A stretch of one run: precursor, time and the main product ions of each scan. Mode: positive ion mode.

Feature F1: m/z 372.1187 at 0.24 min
> (147.0402,253)
> (153.0382,198)
> (156.0460,191)
> (161.0306,196)
> (162.0459,197)
> (173.0292,316)
> (183.0499,635)
> (185.0300,233)
> (192.0558,1000)
> (203.0428,211)

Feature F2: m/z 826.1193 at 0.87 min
> (188.0702,255)
> (189.0737,34)
> (203.0534,33)
> (205.0974,143)
> (622.0293,1000)
> (623.0318,145)

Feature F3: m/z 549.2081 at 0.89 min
> (146.0594,97)
> (159.0913,31)
> (188.0701,1000)
> (189.0738,135)
> (205.0966,291)
> (206.0985,30)

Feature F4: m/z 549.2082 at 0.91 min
> (146.0608,96)
> (159.0910,33)
> (188.0703,1000)
> (189.0736,122)
> (205.0968,275)
> (206.1005,41)

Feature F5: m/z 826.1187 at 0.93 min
> (188.0700,246)
> (189.0735,31)
> (203.0533,35)
> (205.0969,143)
> (622.0284,1000)
> (623.0313,145)
> (624.0329,21)

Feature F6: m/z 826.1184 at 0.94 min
> (188.0704,250)
> (189.0731,36)
> (203.0517,42)
> (205.0965,144)
> (206.0998,21)
> (622.0288,1000)
> (623.0308,148)
> (624.0347,23)

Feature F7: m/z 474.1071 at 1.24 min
> (88.0406,42)
> (144.0787,115)
> (149.0068,112)
> (160.0755,29)
> (177.0556,80)
> (187.1101,36)
> (195.0110,1000)
> (196.0144,96)
> (197.0054,51)
> (209.0246,149)

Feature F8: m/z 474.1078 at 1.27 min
> (144.0818,193)
> (145.0820,32)
> (149.0041,43)
> (151.0387,38)
> (192.9946,47)
> (195.0108,1000)
> (196.0142,136)
> (197.0083,68)
> (209.0260,163)
> (210.0298,29)

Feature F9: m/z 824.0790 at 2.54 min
> (203.0203,39)
> (203.0529,1000)
> (204.0544,52)
> (644.0096,455)
> (645.0131,109)

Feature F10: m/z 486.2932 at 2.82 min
> (72.0816,61)
> (101.0734,46)
> (173.1290,782)
> (174.1328,111)
> (187.1078,1000)
> (201.1236,478)
> (202.1314,54)
> (209.0258,51)
> (286.1779,78)

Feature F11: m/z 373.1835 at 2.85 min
> (86.0945,19)
> (177.0050,18)
> (193.1202,32)
> (203.0512,101)
> (373.1836,1000)

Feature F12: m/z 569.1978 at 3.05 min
> (109.0303,34)
> (127.0373,77)
> (160.0754,1000)
> (161.0782,107)
> (177.1016,99)
> (188.0684,52)
> (202.0831,41)
> (372.1100,39)
> (390.1179,34)
> (569.1986,164)

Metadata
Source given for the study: food metagenome
Acquired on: maXis
Study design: Untargeted LC-MS/MS foodomics survey of many different foods (plants, meats, fish, teas, nuts) extracted with ethanol. Each sample is a different food item, so the design is a catalogue of food types rather than an intervention.
Run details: extract: ethanol; material: fig; method: C18 RP-UHPLC, positive mode, Bruker maXis Impact; setting: food; food type: Fig_raw
Data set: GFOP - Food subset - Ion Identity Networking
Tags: GFOP, Food, FoodOmics, untargeted metabolomics
